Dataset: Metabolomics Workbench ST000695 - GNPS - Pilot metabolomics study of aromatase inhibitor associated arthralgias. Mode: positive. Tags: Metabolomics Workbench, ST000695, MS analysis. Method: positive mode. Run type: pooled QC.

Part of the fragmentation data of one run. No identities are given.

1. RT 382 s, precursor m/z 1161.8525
184.0733 [143]
758.5663 [999]
759.5729 [321]
760.5737 [36]
780.5535 [26]
781.5460 [31]
782.5692 [728]
783.5692 [414]
784.5773 [32]
806.5696 [108]
807.5742 [56]
808.5839 [199]

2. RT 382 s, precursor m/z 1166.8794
184.0741 [74]
758.5701 [999]
759.5731 [482]
760.5773 [25]
782.5704 [470]
783.5735 [260]
784.5770 [20]

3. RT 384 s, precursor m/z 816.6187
184.0735 [146]
758.5685 [999]
808.5842 [46]
816.6185 [158]

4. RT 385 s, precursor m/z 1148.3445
184.0733 [97]
597.4873 [47]
720.5511 [35]
721.4812 [84]
746.5686 [43]
758.5691 [999]
759.5704 [155]
760.5786 [36]
780.5490 [943]
781.5511 [121]
782.5649 [28]
784.5802 [23]
808.5764 [22]
1148.3368 [363]

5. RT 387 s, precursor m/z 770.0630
184.0735 [504]
579.5340 [138]
580.5341 [999]
581.5415 [284]
597.4841 [100]
598.4875 [63]
721.4728 [113]
722.4796 [91]
752.5490 [47]
758.5681 [756]
759.5715 [609]
760.5742 [60]
761.5789 [40]
770.0582 [162]

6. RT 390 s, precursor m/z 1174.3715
184.0736 [158]
746.5687 [303]
747.5676 [83]
758.5680 [601]
759.5675 [164]
780.5526 [234]
782.5680 [350]
783.5715 [109]
784.5841 [999]
785.5880 [174]
806.5651 [426]
807.5737 [91]
808.5825 [293]
809.5861 [90]

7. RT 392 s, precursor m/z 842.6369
184.0729 [114]
784.5812 [999]
842.6332 [149]

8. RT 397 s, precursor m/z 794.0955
184.0732 [337]
185.0761 [43]
784.5825 [631]
785.5857 [999]
786.5886 [476]

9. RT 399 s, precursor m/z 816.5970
184.0735 [233]
758.5682 [623]
808.5809 [16]
816.5909 [999]

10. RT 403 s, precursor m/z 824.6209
184.0725 [226]
185.0764 [23]
766.5703 [999]

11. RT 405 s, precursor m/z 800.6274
184.0735 [603]
185.0767 [86]
186.0771 [32]
741.4717 [54]
742.5715 [999]
760.5865 [71]
761.5847 [42]
772.5846 [143]
773.5883 [95]
784.5763 [23]
798.5925 [23]

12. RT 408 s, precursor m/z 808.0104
184.0735 [999]
185.0769 [39]
748.4840 [27]
760.5863 [130]
761.5828 [213]
762.5887 [181]
763.5779 [22]
763.6033 [66]
794.6086 [50]

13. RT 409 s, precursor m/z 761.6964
86.0982 [46]
125.0004 [102]
184.0730 [999]
184.8501 [29]
184.9621 [70]
185.0759 [404]
496.3393 [32]
497.3423 [42]
578.5211 [27]
759.1429 [206]

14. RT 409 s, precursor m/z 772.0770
125.0018 [23]
184.0739 [999]
185.0763 [66]
504.3384 [22]
599.5014 [58]
600.5033 [43]
723.4951 [89]
724.4970 [72]
760.5837 [554]
761.5863 [478]
762.5914 [64]
766.5709 [43]
772.0738 [112]

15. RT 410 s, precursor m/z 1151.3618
184.0732 [91]
723.4889 [81]
745.5951 [36]
748.5701 [23]
760.5840 [999]
761.5872 [204]
762.5798 [29]
782.5642 [992]
783.5652 [109]
1151.3613 [405]

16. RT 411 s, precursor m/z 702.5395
337.2738 [67]
338.2785 [100]
339.2789 [83]
355.0699 [101]
356.0691 [73]
357.0671 [134]
371.0991 [121]
372.0974 [58]
373.0992 [114]
431.0842 [41]
447.1198 [72]
561.5222 [626]
595.1573 [86]
702.5353 [999]

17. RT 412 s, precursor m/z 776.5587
184.0720 [26]
385.2701 [14]
386.2753 [26]
387.2876 [179]
389.3032 [15]
390.2749 [91]
391.2820 [15]
510.2968 [18]
635.5359 [357]
758.5536 [12]
760.5816 [31]
770.5977 [16]
774.5831 [15]
776.5548 [999]

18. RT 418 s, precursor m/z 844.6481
184.0734 [115]
786.6001 [999]
844.6479 [171]

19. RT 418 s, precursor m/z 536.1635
147.0657 [114]
149.0452 [47]
207.0321 [24]
221.0841 [72]
223.0641 [29]
265.0190 [35]
281.0517 [999]
299.0622 [133]
326.9661 [159]
341.0183 [120]
415.0373 [280]
503.1084 [380]
519.1397 [277]
536.1667 [594]

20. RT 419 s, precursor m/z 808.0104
184.0734 [479]
185.0762 [49]
625.5213 [22]
749.5065 [31]
786.5994 [816]
787.6017 [999]
788.6038 [346]

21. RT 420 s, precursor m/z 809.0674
146.9821 [23]
184.0727 [999]
185.0763 [55]
603.5306 [51]
604.5350 [27]
625.5159 [174]
626.5168 [108]
749.5090 [193]
750.5107 [139]
786.5982 [250]
787.6017 [397]
788.6021 [395]
789.6074 [218]
790.6133 [45]

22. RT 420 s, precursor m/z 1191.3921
184.0735 [63]
786.6004 [999]
787.6037 [172]
808.5815 [55]
809.5859 [58]
810.5997 [484]
811.6050 [68]
1191.3876 [48]

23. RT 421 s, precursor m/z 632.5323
243.2122 [26]
261.2206 [66]
263.2395 [23]
335.2580 [329]
337.2736 [508]
339.2910 [33]
523.4502 [23]
597.4851 [999]
615.4968 [707]
632.5229 [729]

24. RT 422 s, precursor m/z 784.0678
184.0733 [999]
185.0758 [49]
760.5807 [27]
761.5861 [31]
762.5867 [45]

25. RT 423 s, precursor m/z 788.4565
124.9999 [38]
184.0729 [999]
185.0761 [451]
186.0775 [177]
786.0724 [87]

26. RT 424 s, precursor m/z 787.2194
86.0980 [29]
125.0002 [57]
184.0730 [999]
185.0763 [223]
784.0737 [20]
785.0712 [68]

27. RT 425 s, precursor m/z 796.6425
184.0733 [999]
185.0763 [56]
655.5538 [135]
786.5989 [207]
787.5999 [494]
788.6033 [451]
789.6091 [151]

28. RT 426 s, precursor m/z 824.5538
162.9559 [73]
184.0731 [999]
641.4877 [49]
765.4824 [978]

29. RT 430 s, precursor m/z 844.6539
184.0735 [108]
786.5988 [999]
844.6481 [189]

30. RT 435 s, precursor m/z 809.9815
184.0731 [999]
185.0783 [28]
626.5166 [95]
748.5755 [32]
750.5118 [102]
750.5499 [25]
784.5861 [28]
785.6484 [50]
786.5819 [39]
787.5927 [56]
787.6232 [35]
788.6024 [49]
806.5738 [25]
807.6257 [43]

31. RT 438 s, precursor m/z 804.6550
184.0734 [142]
746.6038 [999]
804.6517 [205]

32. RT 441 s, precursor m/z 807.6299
184.0732 [73]
185.0765 [10]
579.5297 [16]
624.5677 [122]
666.5671 [6]
720.5516 [11]
748.5596 [191]
749.6138 [11]
762.5936 [23]
785.6519 [8]
786.6025 [7]
805.0352 [6]
807.6278 [999]

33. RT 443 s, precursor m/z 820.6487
184.0739 [374]
762.5986 [999]

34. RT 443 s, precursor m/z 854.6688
184.0734 [107]
796.6190 [999]
854.6693 [146]

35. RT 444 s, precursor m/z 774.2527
184.0739 [712]
185.0770 [113]
186.0770 [28]
223.0633 [35]
267.0014 [63]
281.0503 [122]
297.0836 [40]
341.0165 [133]
355.0700 [454]
371.1012 [438]
429.0878 [152]
445.1208 [257]
519.1342 [34]
774.2511 [999]

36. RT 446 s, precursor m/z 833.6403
184.0731 [11]
650.5804 [134]
774.5730 [220]
775.5983 [10]
788.6174 [20]
830.9934 [5]
833.6475 [999]

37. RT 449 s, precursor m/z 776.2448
184.0724 [511]
281.0491 [81]
341.0123 [64]
355.0686 [203]
356.0703 [115]
357.0682 [171]
371.1019 [198]
372.1019 [98]
373.0981 [206]
385.2728 [95]
431.0869 [91]
445.1188 [89]
447.1179 [148]
776.2486 [999]

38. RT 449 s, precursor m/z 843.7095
184.0728 [167]
785.6497 [999]
843.6995 [143]

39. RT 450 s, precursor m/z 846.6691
184.0737 [110]
788.6147 [999]
846.6600 [215]

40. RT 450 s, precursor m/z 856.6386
184.0731 [135]
797.6199 [21]
798.6292 [277]
856.6406 [999]

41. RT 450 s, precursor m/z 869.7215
184.0737 [165]
811.5936 [73]
811.6661 [999]
869.7144 [167]

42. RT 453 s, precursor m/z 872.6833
184.0738 [109]
814.6301 [999]

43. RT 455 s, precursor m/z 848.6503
184.0739 [142]
789.6128 [18]
790.6207 [125]
848.6511 [999]

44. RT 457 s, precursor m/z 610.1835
147.0656 [47]
221.0845 [257]
266.9992 [195]
281.0515 [269]
285.0095 [42]
326.9657 [50]
355.0692 [999]
371.1011 [49]
400.9846 [161]
415.0369 [115]
489.0544 [60]
575.5011 [71]
577.1238 [70]
610.1807 [658]

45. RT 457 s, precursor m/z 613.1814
221.0830 [45]
222.0847 [35]
223.0821 [30]
267.9990 [28]
268.9961 [34]
282.0513 [37]
283.0482 [38]
355.0689 [85]
356.0703 [185]
357.0675 [212]
358.0680 [236]
403.9815 [34]
580.1234 [30]
613.1805 [999]

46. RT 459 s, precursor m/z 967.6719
184.0724 [141]
757.0222 [36]
773.6482 [999]
845.0943 [74]
861.1246 [67]
967.6779 [244]

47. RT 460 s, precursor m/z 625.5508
59.0629 [222]
59.0830 [8]
95.0848 [5]
195.0346 [78]
197.0469 [22]
237.0833 [70]
328.2535 [10]
431.1099 [87]
438.3447 [11]
539.1666 [49]
590.4907 [13]
607.6237 [39]
608.5181 [39]
625.5481 [999]

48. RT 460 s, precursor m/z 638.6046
283.2631 [102]
311.2940 [109]
509.1850 [9]
603.5177 [6]
621.3080 [37]
638.6044 [999]

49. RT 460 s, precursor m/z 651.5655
59.0633 [367]
651.5645 [999]

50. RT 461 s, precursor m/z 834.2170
184.0741 [156]
221.0831 [161]
460.9496 [89]
489.0520 [95]
534.9702 [389]
608.9882 [174]
623.0419 [329]
711.1099 [567]
727.1403 [297]
775.5757 [152]
785.1297 [95]
799.1800 [282]
817.1896 [778]
834.2184 [999]

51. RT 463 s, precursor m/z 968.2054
184.0755 [97]
355.0715 [121]
594.9431 [110]
668.9579 [179]
682.9977 [95]
757.0250 [342]
773.6400 [339]
774.6536 [289]
845.0868 [421]
845.1145 [163]
861.1091 [306]
861.1361 [451]
951.1575 [124]
968.1980 [999]

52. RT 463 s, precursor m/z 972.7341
264.2674 [144]
612.5900 [41]
612.6146 [65]
630.6144 [725]
648.6279 [104]
792.6605 [54]
810.6683 [21]
914.6833 [19]
954.7190 [727]
972.7323 [999]

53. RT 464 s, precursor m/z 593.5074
59.0620 [54]
195.0360 [247]
239.2345 [36]
245.2255 [55]
313.2735 [467]
337.2741 [195]
339.2921 [65]
425.3619 [24]
575.4508 [85]
575.4999 [999]
575.5507 [170]
593.5027 [760]

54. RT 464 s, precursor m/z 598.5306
299.2605 [214]
313.2766 [92]
325.2762 [65]
327.2907 [43]
339.2899 [246]
563.5038 [999]
581.4214 [34]
581.5136 [24]
598.5368 [277]

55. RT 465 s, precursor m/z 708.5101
439.1974 [28]
495.2690 [181]
551.3290 [268]
607.3911 [448]
663.4531 [856]
667.2362 [269]
706.2488 [19]
708.5109 [999]

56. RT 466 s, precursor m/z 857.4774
184.0729 [163]
195.0365 [157]
799.6633 [999]
857.4824 [344]

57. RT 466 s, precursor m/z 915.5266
59.0625 [46]
195.0354 [107]
253.0899 [313]
619.3859 [43]
721.5060 [999]
855.5744 [40]
857.4794 [93]
915.5380 [54]

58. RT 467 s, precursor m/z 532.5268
89.0625 [100]
133.0868 [43]
151.0970 [517]
195.0376 [32]
277.2137 [21]
319.2896 [31]
329.2175 [15]
333.3012 [109]
347.2184 [12]
385.3445 [13]
411.2513 [13]
515.3562 [48]
515.3926 [11]
532.5301 [999]

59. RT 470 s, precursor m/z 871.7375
184.0737 [148]
813.6825 [999]
871.7347 [131]

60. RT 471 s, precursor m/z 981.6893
184.0736 [133]
787.6663 [999]
981.6908 [214]

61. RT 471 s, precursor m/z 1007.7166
184.0734 [123]
813.6815 [999]
1007.7061 [209]

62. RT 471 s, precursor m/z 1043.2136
221.0862 [50]
669.9553 [54]
743.9762 [118]
758.0233 [64]
832.0449 [275]
846.0939 [183]
848.6437 [151]
849.6285 [78]
849.6558 [86]
862.1337 [79]
919.1235 [70]
920.1183 [561]
936.1433 [509]
1043.2228 [999]

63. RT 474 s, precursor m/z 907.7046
184.0732 [75]
355.0700 [31]
371.0989 [27]
608.9858 [23]
697.0546 [46]
785.1292 [78]
801.1557 [132]
809.6470 [47]
848.6448 [54]
849.6492 [999]
891.2102 [22]
907.7013 [197]

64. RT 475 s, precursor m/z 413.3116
146.8696 [78]
148.8873 [160]
232.9839 [999]
250.9923 [237]
293.0027 [896]
311.0163 [445]
311.9771 [84]
353.0276 [147]
353.0521 [89]
396.2633 [95]
396.2758 [73]
396.3470 [151]
404.3025 [187]
413.3098 [896]

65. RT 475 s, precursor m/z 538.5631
59.0633 [380]
59.0758 [58]
497.2896 [35]
521.3303 [53]
521.5284 [150]
538.5659 [999]

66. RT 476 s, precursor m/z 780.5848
184.0729 [12]
203.1805 [9]
269.2314 [8]
322.3481 [8]
335.3265 [12]
361.2715 [222]
389.3045 [10]
420.3236 [125]
484.2815 [24]
597.4800 [13]
639.5660 [75]
721.4756 [22]
762.5748 [9]
780.5833 [999]

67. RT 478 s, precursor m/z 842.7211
59.0633 [44]
184.0733 [369]
185.0776 [34]
264.2663 [38]
604.5942 [78]
680.6590 [37]
766.6409 [148]
766.6686 [45]
776.5938 [46]
784.5814 [999]
814.6810 [31]
835.6286 [33]
835.6652 [114]
839.9813 [29]

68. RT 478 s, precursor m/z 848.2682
184.0733 [467]
267.0016 [36]
281.0511 [80]
341.0213 [84]
355.0700 [301]
371.1016 [340]
429.0872 [153]
445.1205 [269]
519.1367 [71]
789.6202 [79]
789.6754 [152]
790.6310 [598]
790.6910 [92]
848.2684 [999]

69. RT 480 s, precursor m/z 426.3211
59.0594 [20]
71.0895 [9]
101.0617 [127]
159.0995 [19]
162.9472 [149]
203.1601 [7]
222.0128 [23]
240.0273 [40]
262.2557 [110]
409.2346 [93]
409.2796 [238]
409.3105 [62]
417.3189 [160]
426.3203 [999]

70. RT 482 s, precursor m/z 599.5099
59.0636 [207]
137.1365 [22]
313.2667 [33]
325.2712 [25]
551.6308 [227]
564.4891 [49]
564.5107 [76]
599.5065 [999]

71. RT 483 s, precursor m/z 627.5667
59.0634 [323]
195.0335 [24]
327.2538 [56]
328.2526 [124]
353.2569 [11]
354.2616 [21]
355.0656 [11]
383.3240 [22]
410.3223 [35]
438.3525 [18]
522.4662 [65]
609.6126 [28]
627.5614 [999]

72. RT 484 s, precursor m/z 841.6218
184.0738 [760]
185.0759 [110]
186.0754 [36]
658.5845 [44]
661.6127 [58]
781.5640 [59]
782.5627 [606]
783.5697 [999]
823.6812 [145]
824.6209 [54]
838.9603 [39]

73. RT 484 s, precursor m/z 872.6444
184.0732 [131]
689.5712 [23]
813.5747 [180]
813.6882 [50]
814.6825 [999]
872.6424 [929]

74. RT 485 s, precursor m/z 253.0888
59.0628 [429]
88.9368 [24]
114.9523 [26]
116.9680 [680]
134.9785 [59]
152.9860 [29]
195.0357 [999]
253.0905 [90]

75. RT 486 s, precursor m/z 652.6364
59.0627 [362]
263.2368 [192]
353.2738 [212]
355.2835 [999]
379.2833 [818]
407.3134 [239]
435.3464 [235]
435.3621 [127]
519.4301 [286]
547.4778 [190]
575.5054 [397]
617.5359 [218]
617.5632 [284]
634.6017 [139]

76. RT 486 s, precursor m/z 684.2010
147.0657 [64]
207.0322 [113]
221.0847 [271]
266.9994 [107]
281.0513 [174]
295.1032 [71]
341.0177 [549]
355.0702 [586]
359.0287 [116]
400.9850 [128]
429.0878 [999]
475.0027 [51]
489.0539 [64]
684.1998 [892]

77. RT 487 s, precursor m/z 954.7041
59.0614 [28]
184.0725 [138]
617.5106 [289]
759.5557 [32]
759.5843 [37]
760.5770 [999]
760.6589 [21]
872.6486 [69]
876.6869 [143]
876.7245 [23]

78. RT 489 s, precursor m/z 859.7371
184.0736 [176]
801.6819 [999]
859.7323 [174]

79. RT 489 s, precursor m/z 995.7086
184.0733 [117]
801.6819 [999]
995.7089 [225]

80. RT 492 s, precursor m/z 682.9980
59.0627 [768]
195.0367 [340]
339.2938 [144]
355.0663 [115]
369.3491 [426]
429.0862 [225]
452.9742 [166]
488.9505 [999]
603.5364 [235]
646.6152 [144]
647.5579 [487]
664.6249 [840]
665.4625 [549]
665.5670 [112]

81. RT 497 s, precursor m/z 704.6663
59.0637 [108]
184.0735 [132]
335.2224 [32]
336.2293 [22]
369.3557 [36]
370.3523 [45]
407.3120 [57]
409.3296 [35]
599.4941 [33]
628.5999 [49]
669.5506 [25]
686.5602 [27]
687.5464 [28]
704.6645 [999]

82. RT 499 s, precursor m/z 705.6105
59.0629 [149]
184.0746 [61]
185.0766 [23]
186.0775 [14]
195.0383 [31]
369.3455 [21]
407.3116 [30]
408.3198 [54]
600.5109 [35]
629.5860 [21]
630.0089 [20]
670.5444 [16]
687.4855 [33]
705.6007 [999]

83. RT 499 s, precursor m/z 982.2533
266.9955 [15]
281.0545 [41]
297.0856 [18]
341.0190 [45]
355.0703 [153]
371.1017 [163]
429.0928 [77]
445.1198 [108]
503.1070 [27]
519.1389 [22]
787.6512 [16]
788.6104 [31]
875.1813 [28]
982.2545 [999]

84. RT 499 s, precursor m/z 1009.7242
184.0735 [119]
815.7005 [999]
1009.7246 [220]

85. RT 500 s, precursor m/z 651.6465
59.0630 [101]
155.1779 [6]
195.0359 [42]
253.0873 [40]
457.3073 [25]
500.3441 [23]
593.5887 [37]
593.6097 [25]
616.5557 [6]
621.3538 [25]
633.6319 [13]
633.6479 [19]
651.6479 [999]

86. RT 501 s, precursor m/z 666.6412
59.0632 [24]
311.2934 [186]
337.2756 [16]
369.3390 [40]
630.6297 [5]
631.5611 [138]
648.6260 [60]
649.3055 [15]
649.5593 [8]
666.6402 [999]

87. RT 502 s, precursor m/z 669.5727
58.8878 [6]
59.0632 [144]
195.0348 [8]
311.2982 [9]
312.3010 [16]
565.9189 [6]
624.6334 [9]
634.5594 [9]
651.6347 [15]
669.5737 [999]

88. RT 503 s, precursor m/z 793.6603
59.0636 [80]
184.0706 [61]
604.5288 [44]
733.5133 [49]
735.5723 [65]
735.6114 [32]
791.0559 [51]
793.6636 [999]

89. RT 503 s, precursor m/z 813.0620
184.0737 [33]
264.2689 [257]
282.2799 [27]
602.6224 [22]
614.6218 [136]
632.6327 [419]
650.6436 [46]
794.6878 [999]
795.6865 [22]

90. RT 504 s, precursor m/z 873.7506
184.0741 [155]
815.7006 [999]
873.7502 [154]

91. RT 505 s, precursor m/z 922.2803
221.0841 [57]
281.0529 [46]
341.0219 [55]
355.0720 [271]
371.1025 [231]
429.0839 [100]
445.1129 [86]
593.1567 [67]
637.0858 [61]
815.1843 [60]
815.2127 [51]
835.1824 [63]
864.6664 [56]
922.2860 [999]
